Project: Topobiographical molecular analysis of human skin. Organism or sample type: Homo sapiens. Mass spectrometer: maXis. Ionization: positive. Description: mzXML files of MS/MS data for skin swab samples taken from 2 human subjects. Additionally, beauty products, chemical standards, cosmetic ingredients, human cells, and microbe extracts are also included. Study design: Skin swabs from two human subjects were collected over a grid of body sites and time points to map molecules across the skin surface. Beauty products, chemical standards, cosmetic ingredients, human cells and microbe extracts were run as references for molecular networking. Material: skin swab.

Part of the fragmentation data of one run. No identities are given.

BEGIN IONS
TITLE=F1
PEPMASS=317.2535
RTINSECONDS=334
105.0318 508
109.1007 159
137.1313 130
141.1286 104
149.0574 999
150.0612 237
155.1408 133
175.1445 113
179.1406 141
180.1458 115
245.2255 208
263.2330 283
281.2381 118
299.2522 110
END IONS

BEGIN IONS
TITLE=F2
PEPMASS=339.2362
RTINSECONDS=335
100.0749 41
109.1024 47
129.0507 41
135.0983 41
139.1092 47
141.0930 43
155.1076 41
163.0728 115
181.0437 49
231.2091 45
261.2102 43
318.1375 43
337.1021 999
337.2262 94
END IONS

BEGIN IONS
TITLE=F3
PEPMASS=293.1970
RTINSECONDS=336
95.0869 549
98.9069 193
109.0630 228
130.9390 185
151.1088 999
183.9012 207
188.0931 214
223.1308 678
237.1400 214
249.2149 257
257.1901 228
275.1981 449
277.2150 464
291.1925 257
END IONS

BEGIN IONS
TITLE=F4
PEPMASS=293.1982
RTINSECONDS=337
120.0853 117
139.1092 143
141.0929 234
147.0803 127
151.1093 999
161.0956 117
165.1188 189
177.1267 321
178.1342 117
211.0294 127
275.1996 214
277.2145 285
278.1795 122
291.1898 143
END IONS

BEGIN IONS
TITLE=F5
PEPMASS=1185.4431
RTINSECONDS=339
131.0863 693
159.0770 754
179.0801 816
221.1232 550
235.1509 632
305.1346 571
325.1962 713
443.2624 816
825.3525 754
885.3942 611
1007.4261 632
1065.4513 999
1066.4601 713
1181.5421 754
END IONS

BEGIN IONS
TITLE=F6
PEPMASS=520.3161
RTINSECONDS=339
104.1059 844
105.0310 159
105.1078 163
117.0907 185
124.9971 549
163.0737 530
184.0727 999
186.0799 144
267.1593 140
337.0965 151
337.2707 204
365.1645 163
502.3283 280
503.3240 208
END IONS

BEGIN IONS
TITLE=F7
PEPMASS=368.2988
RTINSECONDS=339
105.0314 94
106.0856 139
113.0224 101
121.1006 87
179.1441 108
239.1772 87
262.1526 94
271.2073 94
307.2612 498
308.2606 97
359.2106 97
365.1358 101
366.1355 999
366.3067 108
END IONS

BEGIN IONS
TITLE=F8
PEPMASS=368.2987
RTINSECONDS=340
106.0841 253
113.9628 48
149.0059 48
190.1244 65
191.1428 99
239.1250 53
247.2071 51
250.0819 57
273.1096 59
307.2603 169
308.2640 57
356.1762 51
365.1345 78
366.1383 999
END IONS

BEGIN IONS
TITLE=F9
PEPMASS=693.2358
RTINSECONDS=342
103.0562 69
205.1232 74
247.0664 71
281.1053 74
320.1585 82
335.2082 71
337.1037 104
351.1180 768
352.1176 112
365.1348 999
366.1377 329
367.1429 96
367.3881 77
380.2417 74
END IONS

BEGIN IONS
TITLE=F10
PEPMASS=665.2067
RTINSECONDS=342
112.0817 73
119.0484 87
185.0948 79
332.1503 76
337.0999 763
338.1078 119
339.1118 99
351.1187 999
352.1234 265
352.1726 87
365.1323 195
391.2428 76
410.7356 82
453.2626 84
END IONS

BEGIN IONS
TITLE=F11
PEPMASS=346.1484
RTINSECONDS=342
91.0517 119
105.0151 82
105.0327 339
106.0365 119
119.0475 196
135.1122 72
149.0575 808
150.0608 93
163.0748 999
164.0801 109
183.1712 74
195.1019 69
237.2183 82
334.7970 74
END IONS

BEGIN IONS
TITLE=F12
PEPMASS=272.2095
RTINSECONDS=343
90.0537 714
95.0847 145
109.0996 990
111.1177 131
123.1175 167
141.0836 122
149.0982 122
152.1138 140
159.1122 122
165.1606 221
183.1720 999
219.1143 127
219.2153 190
254.2096 235
END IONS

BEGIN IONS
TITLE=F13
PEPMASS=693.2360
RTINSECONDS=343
123.0799 213
131.0869 109
291.1638 121
305.1822 109
337.0979 146
344.1525 167
351.1185 715
352.1208 226
353.1221 146
365.1346 999
366.1361 339
381.1171 184
543.2711 113
641.4286 146
END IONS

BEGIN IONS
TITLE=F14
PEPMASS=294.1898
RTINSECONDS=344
97.0609 687
109.0983 687
123.0755 780
131.0869 811
133.1002 687
135.0799 687
138.0981 811
139.0718 749
145.1075 718
191.0109 999
194.1230 718
215.0574 718
219.1732 936
275.1961 936
END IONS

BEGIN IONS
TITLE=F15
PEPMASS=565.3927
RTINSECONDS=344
119.0897 51
137.1349 51
155.1003 55
205.1333 51
226.0849 53
277.1494 53
294.2008 999
295.2061 321
322.2038 57
325.7178 57
337.1031 82
339.3013 53
563.3171 88
563.3556 65
END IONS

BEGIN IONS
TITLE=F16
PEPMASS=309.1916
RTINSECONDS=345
113.0964 32
119.0484 31
123.0429 119
193.1208 999
194.1241 153
249.1514 51
275.1951 33
291.1931 115
303.1689 31
END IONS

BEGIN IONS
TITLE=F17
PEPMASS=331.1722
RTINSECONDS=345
105.0320 212
141.0883 41
149.0579 999
150.0591 151
151.0588 36
151.1493 37
155.1052 55
163.0739 41
181.1187 36
209.1910 39
239.2449 37
242.1320 44
264.1005 44
291.1944 36
END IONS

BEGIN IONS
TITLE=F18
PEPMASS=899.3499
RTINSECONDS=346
145.1012 583
146.1079 541
149.0909 562
167.0868 541
181.0785 666
181.0973 999
209.1335 520
343.1464 520
419.2087 853
539.2589 791
547.5940 520
586.3408 583
629.8699 583
818.3900 666
END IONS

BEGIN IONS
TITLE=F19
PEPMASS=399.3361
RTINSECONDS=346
296.2925 999
297.2963 228
305.1834 31
END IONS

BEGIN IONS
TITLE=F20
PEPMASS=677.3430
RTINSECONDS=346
105.0310 122
119.0853 56
145.1013 56
149.0591 129
163.0729 178
176.1154 65
332.2866 66
333.2046 80
337.1026 440
343.1544 78
365.1331 999
366.1365 187
491.3104 87
639.4232 85
END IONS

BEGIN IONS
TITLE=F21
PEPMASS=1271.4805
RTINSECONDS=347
269.1550 566
311.1901 566
649.3431 716
890.4333 584
971.4329 829
972.4146 622
1031.4644 980
1033.4425 905
1091.4641 735
1093.4795 924
1152.4866 754
1190.5142 622
1211.5161 698
1213.5072 999
END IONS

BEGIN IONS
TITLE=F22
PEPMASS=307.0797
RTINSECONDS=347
105.0313 34
107.0852 53
109.1007 60
110.0326 35
153.0894 121
163.0737 150
165.0910 127
171.0999 73
179.1068 41
245.1878 63
263.2001 150
273.1796 34
291.1938 999
292.1974 92
END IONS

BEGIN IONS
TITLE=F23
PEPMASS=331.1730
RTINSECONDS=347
91.0213 37
105.0318 270
105.0721 37
106.0342 40
120.8819 39
123.1151 49
135.0059 37
141.0953 40
149.0581 999
150.0618 156
157.0325 40
211.2201 45
289.1458 49
291.1885 65
END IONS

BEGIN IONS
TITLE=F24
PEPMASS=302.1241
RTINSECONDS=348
105.0324 133
106.0368 36
113.0583 50
163.0742 999
164.0758 157
285.2806 43
END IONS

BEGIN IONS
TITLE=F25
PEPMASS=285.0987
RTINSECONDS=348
103.0764 47
105.0322 463
106.0367 109
135.0821 52
163.0740 999
164.0766 127
168.0879 43
214.0824 52
217.1919 75
223.2032 43
235.2059 60
243.2326 47
252.2022 45
265.2486 49
END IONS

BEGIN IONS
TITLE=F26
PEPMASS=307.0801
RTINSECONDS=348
105.0317 161
109.0995 94
153.0869 199
163.0742 999
163.1008 79
164.0770 166
165.0872 145
179.1056 178
193.1201 79
263.2001 155
291.1921 912
291.2349 102
292.2012 168
305.2441 92
END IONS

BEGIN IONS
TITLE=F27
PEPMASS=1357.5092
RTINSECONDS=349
105.1089 410
235.1420 397
266.1205 384
365.1456 563
877.4058 410
1119.5294 448
1177.4998 538
1237.5326 832
1238.5222 666
1297.5521 999
1298.5457 704
1299.5437 602
1353.6150 691
1354.6068 884
END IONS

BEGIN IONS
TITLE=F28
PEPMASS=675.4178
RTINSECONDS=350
105.0329 107
149.0591 120
163.0746 348
164.0792 134
315.1164 127
337.1037 511
338.1144 110
343.1494 194
344.1515 154
365.1358 999
366.1361 184
485.2903 104
639.4248 157
658.4421 164
END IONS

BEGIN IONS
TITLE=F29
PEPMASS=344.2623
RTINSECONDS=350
105.0326 708
106.0382 104
163.0409 48
163.0734 999
164.0766 341
183.1121 48
199.1354 48
202.9919 58
229.1263 55
283.2671 122
297.2989 58
327.0775 58
328.0768 60
342.3513 120
END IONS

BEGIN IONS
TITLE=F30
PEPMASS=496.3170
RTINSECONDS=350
98.9827 109
104.1046 585
124.9981 365
166.0630 75
184.0717 999
185.0785 168
258.1077 51
261.1057 53
337.0962 58
337.1206 58
478.3301 193
479.3331 53
480.3320 58
493.3091 63
END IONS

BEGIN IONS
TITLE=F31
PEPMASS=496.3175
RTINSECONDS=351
95.0811 49
98.9840 46
104.1053 674
124.9984 272
167.1048 57
183.1391 37
184.0712 999
185.0715 54
258.1061 84
261.1058 70
293.2050 41
478.3283 266
479.2888 66
479.3261 124
END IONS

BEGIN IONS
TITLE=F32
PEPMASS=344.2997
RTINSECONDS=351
105.0322 468
123.0490 41
125.1308 38
163.0743 999
164.0782 124
165.0960 38
177.1195 38
187.1128 43
278.7039 47
283.2615 126
289.2131 39
309.2537 39
325.6891 46
342.3500 57
END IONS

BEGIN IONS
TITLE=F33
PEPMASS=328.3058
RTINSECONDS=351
95.0830 59
97.0982 53
143.0885 57
149.0562 96
195.1425 55
233.1129 51
269.2389 88
280.2985 194
285.2804 78
300.1958 53
310.3087 999
311.3130 288
311.3655 59
312.3146 78
END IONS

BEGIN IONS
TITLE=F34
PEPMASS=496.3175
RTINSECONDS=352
104.1066 999
124.9967 260
154.0966 134
184.0723 791
258.1105 107
261.1040 98
313.2717 98
321.1732 86
415.2123 101
461.2957 134
477.3134 98
478.3190 235
493.2688 165
494.3585 122
END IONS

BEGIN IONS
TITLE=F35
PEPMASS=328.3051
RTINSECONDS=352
101.9391 77
107.0830 80
109.1003 87
149.0581 161
149.1321 96
150.0294 87
185.1435 77
275.2677 112
281.2120 80
285.2758 100
293.2947 90
310.3101 999
311.3106 299
326.2045 84
END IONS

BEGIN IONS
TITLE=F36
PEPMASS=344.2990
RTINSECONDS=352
97.1177 60
105.0329 298
106.0347 55
135.1191 53
143.0861 55
163.0730 999
164.0770 180
223.1231 58
227.1713 55
270.9880 60
283.2617 224
310.2228 76
321.1518 58
342.3513 67
END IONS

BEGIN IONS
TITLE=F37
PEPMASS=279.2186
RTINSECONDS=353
95.0830 999
109.0990 761
121.0991 813
123.0791 372
123.1157 504
135.1141 380
137.1299 513
151.1482 433
163.1126 451
177.1258 398
187.1416 716
205.1533 372
223.1702 770
261.2215 478
END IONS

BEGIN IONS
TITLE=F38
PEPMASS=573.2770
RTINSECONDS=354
105.0328 124
109.0983 104
123.1130 98
141.0954 89
233.0738 130
313.2712 999
314.2794 259
335.0728 150
349.2253 92
365.1373 371
393.2379 92
439.2617 92
537.2952 158
555.2899 245
END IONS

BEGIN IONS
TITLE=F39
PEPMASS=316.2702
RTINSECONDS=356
105.0321 320
106.0382 126
106.0835 510
107.0911 68
137.0952 71
149.0584 999
150.0593 108
177.0914 138
255.2285 224
256.2310 68
257.2376 65
278.0775 58
278.2225 77
314.2796 68
END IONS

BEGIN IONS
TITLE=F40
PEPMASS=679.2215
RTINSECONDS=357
149.0545 69
225.0965 43
255.1409 45
337.1042 945
338.1050 177
339.1085 62
361.2106 45
365.1335 999
366.1392 239
367.1378 110
369.1624 43
370.2596 46
677.3851 45
677.4258 45
END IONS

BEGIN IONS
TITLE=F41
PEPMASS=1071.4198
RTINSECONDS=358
137.0906 666
145.0994 927
215.1389 690
217.1015 666
227.1222 904
389.2630 761
771.3416 785
811.8825 666
831.3806 666
989.4567 666
1037.5184 666
1067.5087 690
1068.4897 999
1069.6293 666
END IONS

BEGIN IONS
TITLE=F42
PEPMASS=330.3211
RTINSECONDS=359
105.0333 194
105.0681 65
106.0342 105
120.0657 65
149.0586 999
150.0614 201
169.1955 65
244.2277 74
245.1171 77
253.2126 163
279.2350 62
297.6862 67
312.3254 417
313.3291 122
END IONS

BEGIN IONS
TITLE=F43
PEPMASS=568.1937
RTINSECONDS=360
105.0322 250
106.0366 54
149.0579 999
150.0627 179
193.0842 452
194.0851 66
341.0999 620
342.1035 124
385.1270 62
565.2999 31
END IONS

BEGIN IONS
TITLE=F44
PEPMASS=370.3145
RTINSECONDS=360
141.9941 292
144.9542 305
173.1361 292
183.1369 353
201.1463 292
215.1826 329
237.0970 317
309.2750 999
320.1797 305
340.8298 463
353.2715 427
354.2703 390
355.2273 366
368.1520 390
END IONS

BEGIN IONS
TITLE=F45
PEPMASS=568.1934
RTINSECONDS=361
105.0322 253
106.0346 38
149.0583 999
150.0609 100
193.0838 572
194.0873 82
341.1004 476
342.1018 159
343.1049 42
END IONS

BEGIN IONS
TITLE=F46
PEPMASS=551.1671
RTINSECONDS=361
105.0316 474
106.0352 61
135.0868 37
149.0584 999
150.0626 168
193.0835 678
194.0884 78
267.1528 32
341.0996 76
351.1363 34
365.1311 36
385.1292 32
549.3278 41
549.3645 36
END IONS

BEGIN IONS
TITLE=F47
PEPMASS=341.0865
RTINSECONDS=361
105.0320 381
106.0424 59
111.0779 65
145.9878 57
147.1118 62
149.0569 73
163.0743 999
164.0792 162
169.1258 84
233.1068 76
240.2269 59
249.1050 67
325.2766 57
326.3029 59
END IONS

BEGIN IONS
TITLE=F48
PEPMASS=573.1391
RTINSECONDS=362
127.0709 329
149.0181 282
163.0739 447
171.0991 282
199.1102 305
227.1282 634
233.0837 282
255.0932 294
293.2233 552
311.2392 282
365.1350 999
370.0873 294
471.8728 294
551.3642 317
END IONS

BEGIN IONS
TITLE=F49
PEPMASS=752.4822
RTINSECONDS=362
105.0335 528
119.0831 547
171.1173 547
185.1300 509
221.1477 509
245.1421 754
351.8818 528
365.1286 565
484.7473 565
544.6437 528
735.4933 999
736.4931 528
749.4450 622
750.4451 565
END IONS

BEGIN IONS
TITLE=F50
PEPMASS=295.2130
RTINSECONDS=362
91.0555 112
119.0850 147
129.0711 121
135.1138 447
149.1318 128
151.1119 153
161.1306 118
177.1252 134
179.1415 999
180.1443 179
185.1300 115
257.2509 128
277.2111 463
278.2187 249
END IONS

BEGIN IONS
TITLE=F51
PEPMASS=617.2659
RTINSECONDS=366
105.0334 811
109.1003 420
138.0911 420
142.1364 405
147.0442 405
163.0733 565
227.1270 391
365.1394 391
438.3556 912
439.3026 391
439.3526 535
444.2727 434
456.3614 999
471.2467 405
END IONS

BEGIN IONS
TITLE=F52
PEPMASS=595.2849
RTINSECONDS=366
105.0314 387
111.0430 122
131.0846 116
163.0727 303
177.0907 999
178.0927 151
273.1676 519
274.1724 122
377.1921 525
401.2148 438
403.2292 122
473.2733 229
474.2677 122
577.2994 180
END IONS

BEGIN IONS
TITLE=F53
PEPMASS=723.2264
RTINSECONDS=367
381.1085 999
382.1131 284
383.1090 119
384.1096 31
END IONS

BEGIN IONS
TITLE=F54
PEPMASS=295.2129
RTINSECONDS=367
107.0836 134
123.1161 134
125.0980 137
133.0990 152
135.1147 170
151.1088 443
161.1300 137
179.1461 155
193.1200 143
231.2100 319
250.2224 185
259.2020 255
277.2142 999
278.2177 173
END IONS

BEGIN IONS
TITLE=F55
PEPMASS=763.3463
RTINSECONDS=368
105.0327 75
146.9793 48
163.0715 65
221.0536 113
321.1426 86
362.1178 41
365.1326 162
421.2316 999
422.2348 219
422.2953 44
423.0894 46
435.0829 66
436.0798 68
437.0846 60
END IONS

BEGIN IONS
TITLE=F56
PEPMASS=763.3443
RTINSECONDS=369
227.1275 131
365.1308 143
377.1127 108
398.2839 91
417.0751 137
419.0777 105
421.2305 999
422.2321 231
423.0888 91
435.0895 120
436.0966 172
497.7591 102
571.3542 93
595.3334 88
END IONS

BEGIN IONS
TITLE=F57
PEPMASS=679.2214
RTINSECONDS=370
163.0738 71
337.1027 391
338.1079 89
339.1107 40
343.1588 46
365.1339 999
366.1378 263
367.1390 64
END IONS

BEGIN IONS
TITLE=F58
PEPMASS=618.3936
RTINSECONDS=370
94.0620 137
138.0907 183
321.1050 101
321.2394 128
322.2390 125
338.1079 101
365.1354 174
408.3473 119
438.3560 999
439.2340 95
456.3633 296
457.3725 116
600.4089 195
601.4100 174
END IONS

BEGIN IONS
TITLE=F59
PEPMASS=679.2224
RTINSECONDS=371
163.0751 33
337.1039 479
337.2063 33
338.1053 140
365.1342 999
366.1363 209
367.1407 49
381.1031 39
647.4542 32
677.4569 32
END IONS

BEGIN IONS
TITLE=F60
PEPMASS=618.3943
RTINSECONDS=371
138.0882 154
163.0737 136
317.2095 130
318.2077 157
321.1057 109
321.2359 388
337.1041 115
365.1349 100
421.3520 112
438.3558 999
439.3612 315
456.3691 324
600.4034 300
601.4111 266
END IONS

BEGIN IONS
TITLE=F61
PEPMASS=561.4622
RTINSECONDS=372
99.0828 561
111.1155 456
119.0873 456
125.0973 508
137.1254 456
141.0551 456
145.0978 508
247.2037 508
261.1031 613
340.8407 508
360.8739 788
365.1354 999
470.7587 473
543.4768 491
END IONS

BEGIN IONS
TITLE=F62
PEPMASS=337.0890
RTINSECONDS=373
152.9978 72
161.0945 72
209.1937 88
255.2296 75
264.0164 69
293.1687 144
295.1601 144
296.1603 72
303.2310 69
319.1785 69
335.1239 999
335.1730 134
335.2222 85
335.3028 78
END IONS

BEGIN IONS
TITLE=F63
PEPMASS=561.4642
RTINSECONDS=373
98.1077 590
117.0696 681
122.1091 590
133.1005 931
147.1165 590
256.1866 658
329.2615 681
366.1430 590
387.1894 567
387.6864 590
436.7200 635
518.5445 658
523.3546 999
543.4734 613
END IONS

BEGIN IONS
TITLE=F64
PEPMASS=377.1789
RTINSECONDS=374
105.0335 117
149.0540 63
163.0733 176
180.0739 71
201.1633 68
251.0479 60
271.2007 80
283.1623 63
297.2398 999
298.2383 159
315.0810 74
321.2361 102
356.7015 63
375.2150 88
END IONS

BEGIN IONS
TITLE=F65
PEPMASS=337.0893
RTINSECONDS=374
137.8903 169
170.1175 156
197.0117 156
201.0449 162
203.1817 162
221.1133 200
239.9096 156
253.1377 156
267.0456 175
295.1628 243
298.1530 206
300.0648 156
305.2390 187
335.1254 999
END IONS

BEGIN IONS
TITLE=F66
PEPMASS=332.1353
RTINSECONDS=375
105.0326 225
106.0335 43
106.0711 47
149.0579 999
149.0836 47
150.0619 103
183.1148 43
191.1373 45
191.1786 52
193.0027 40
201.1098 47
209.0616 50
210.0401 38
289.1488 40
END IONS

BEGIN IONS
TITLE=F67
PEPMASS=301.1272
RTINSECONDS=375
105.0318 550
143.0361 362
153.0150 565
177.0895 883
201.1858 333
210.0486 333
245.0796 999
258.2484 333
259.2570 405
264.2393 347
266.0879 347
277.0168 319
285.1732 319
285.2748 391
END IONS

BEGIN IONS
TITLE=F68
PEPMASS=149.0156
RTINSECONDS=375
105.0316 985
106.0322 287
121.0273 999
132.0027 329
END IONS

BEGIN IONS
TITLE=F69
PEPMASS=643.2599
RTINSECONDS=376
149.0592 59
163.0687 39
165.0933 45
223.1318 49
257.1385 40
291.1976 48
296.1917 55
354.2688 40
365.1360 999
366.1392 180
367.1442 95
607.4250 68
640.3994 172
641.4016 134
END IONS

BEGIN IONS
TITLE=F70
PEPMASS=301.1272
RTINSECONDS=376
105.0334 879
113.0593 519
135.1144 400
177.0938 620
178.0972 560
183.0690 480
215.0164 400
240.1343 400
245.0809 540
261.0431 400
275.1504 999
282.0460 420
283.1991 420
293.1584 400
END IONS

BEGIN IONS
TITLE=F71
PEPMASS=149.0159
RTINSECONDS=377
91.0535 90
93.0314 74
103.0521 90
105.0319 340
106.0321 78
112.9885 82
115.0499 82
121.0257 999
122.0269 117
132.0012 74
END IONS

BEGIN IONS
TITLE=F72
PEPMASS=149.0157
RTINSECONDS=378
74.9141 41
75.0208 37
93.0341 80
94.0352 41
102.9937 51
105.0321 137
121.0267 999
122.0296 131
130.0101 41
133.0977 43
147.0732 39
END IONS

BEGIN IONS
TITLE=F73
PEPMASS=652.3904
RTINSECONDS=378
119.0831 128
149.0253 112
179.0722 76
184.0696 370
209.1766 88
220.1338 76
279.1554 76
337.1027 999
338.1044 203
365.1273 103
428.2074 82
595.3972 88
649.3597 85
650.4207 106
END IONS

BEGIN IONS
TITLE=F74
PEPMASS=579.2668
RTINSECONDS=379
125.0942 62
227.1268 65
267.1515 71
301.1401 999
302.1424 134
337.1077 62
365.1355 61
371.2399 172
372.2449 113
397.2203 162
416.2410 59
541.3372 165
542.3353 64
577.3210 84
END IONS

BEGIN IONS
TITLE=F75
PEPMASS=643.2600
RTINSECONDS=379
105.0314 55
105.0661 35
149.0581 103
183.1067 58
227.1272 35
282.2298 36
315.1201 47
319.2234 50
321.1055 47
365.1346 999
366.1358 314
462.3680 42
625.4324 46
641.4225 47
END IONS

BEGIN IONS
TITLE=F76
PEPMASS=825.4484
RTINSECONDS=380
105.0334 59
125.0936 98
163.0543 62
171.1004 76
227.1264 593
245.1372 999
246.1398 319
313.2717 580
314.2782 264
483.3661 667
484.3657 179
501.3724 210
502.3782 99
503.3863 70
END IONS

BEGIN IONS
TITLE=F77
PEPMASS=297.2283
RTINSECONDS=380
105.0327 170
109.1007 157
123.1162 191
135.1146 140
151.1101 211
151.1471 140
155.1391 153
161.1348 167
169.1194 999
170.1224 252
233.2261 164
257.2460 239
279.2329 743
280.2329 269
END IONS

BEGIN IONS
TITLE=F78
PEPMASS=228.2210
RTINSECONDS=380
99.1146 344
105.0304 379
109.1024 379
145.9277 344
149.0550 413
153.9929 482
155.1051 362
157.0972 362
167.1021 396
175.1089 344
176.1127 344
186.1095 999
189.1059 379
209.1509 792
END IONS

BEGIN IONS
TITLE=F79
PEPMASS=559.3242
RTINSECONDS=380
125.0933 184
227.1251 548
228.1317 127
261.1080 140
337.1039 114
371.2387 892
372.2389 160
389.2145 117
397.2197 498
398.2217 144
415.2299 464
416.2295 197
541.3366 999
542.3426 244
END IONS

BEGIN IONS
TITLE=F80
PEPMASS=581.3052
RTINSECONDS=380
93.0717 733
107.0808 833
133.0861 932
145.1026 932
195.1324 865
209.1268 833
253.1439 899
293.1653 999
373.2471 865
399.2648 833
442.3637 799
480.8024 833
543.3453 932
579.3333 865
END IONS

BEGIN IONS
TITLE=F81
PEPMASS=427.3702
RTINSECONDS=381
133.0824 34
233.1490 34
324.3235 999
325.3269 270
411.3533 30
END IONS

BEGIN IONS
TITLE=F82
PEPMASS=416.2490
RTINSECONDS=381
105.0680 56
151.0938 196
152.0973 79
156.9925 56
163.0727 77
171.1353 81
184.0817 58
189.1112 54
235.0907 79
257.2437 71
317.1203 52
319.2819 999
320.2828 421
336.3133 81
END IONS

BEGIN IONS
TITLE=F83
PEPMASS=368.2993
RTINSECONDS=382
106.0851 999
107.0876 49
123.1155 34
275.1987 42
307.2626 173
308.2642 73
324.3293 47
327.1898 49
328.1957 47
345.2052 73
345.7728 33
350.2995 132
365.1335 35
366.1357 480
END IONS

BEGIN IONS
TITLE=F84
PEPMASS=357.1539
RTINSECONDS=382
105.0320 445
119.0475 174
120.0546 57
159.0818 51
163.0733 999
164.0728 100
177.0887 423
178.1009 55
183.1359 49
195.0349 66
255.1593 53
271.1347 49
338.3421 57
355.2762 64
END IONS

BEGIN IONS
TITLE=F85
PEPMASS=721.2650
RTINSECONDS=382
109.0669 80
145.1037 89
178.0941 98
252.0471 83
365.1334 987
366.1336 485
368.3092 86
379.1482 999
380.1556 402
535.3327 89
687.4407 109
718.3853 83
718.5185 98
719.4390 136
END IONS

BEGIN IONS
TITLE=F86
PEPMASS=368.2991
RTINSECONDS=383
92.0921 45
106.0848 999
107.0884 43
109.1011 56
263.0793 49
307.2622 184
308.2633 69
324.3271 39
327.1969 128
345.2063 159
350.3028 136
351.2969 41
365.1302 65
366.1366 726
END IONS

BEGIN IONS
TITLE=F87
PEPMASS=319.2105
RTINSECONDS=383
89.0198 415
105.0312 867
122.9473 415
123.0840 396
142.1314 453
171.1196 471
177.0847 528
178.0888 999
191.1424 415
212.9570 396
269.1838 415
283.2656 735
317.2105 792
317.2845 434
END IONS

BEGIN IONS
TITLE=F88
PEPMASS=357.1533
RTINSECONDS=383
91.0534 36
103.0520 42
105.0314 364
119.0480 110
159.0818 49
163.0732 999
164.0779 42
177.0887 372
178.0941 57
205.1101 40
235.0896 37
279.2258 47
338.3348 49
355.2773 92
END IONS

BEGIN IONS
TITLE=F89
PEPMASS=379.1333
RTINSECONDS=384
143.0820 458
161.0766 416
165.1264 500
177.0883 437
278.1626 479
320.2256 458
337.1111 458
338.1152 479
339.1622 791
358.2837 520
359.2440 437
363.2684 479
371.2044 479
377.3025 999
END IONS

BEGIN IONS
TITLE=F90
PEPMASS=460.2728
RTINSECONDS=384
133.0863 96
177.1115 122
195.1198 289
263.2339 101
271.1382 60
291.2278 64
315.1792 129
316.1811 96
363.3067 999
364.3076 239
365.3114 60
380.3401 142
441.3266 60
445.2322 62
END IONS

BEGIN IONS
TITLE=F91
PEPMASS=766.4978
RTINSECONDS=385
115.0562 491
125.0986 406
158.0929 406
189.1287 440
222.1705 440
255.1595 508
365.1237 525
423.1695 999
449.1295 491
465.2548 457
477.2555 423
747.3801 457
749.5062 660
763.4198 576
END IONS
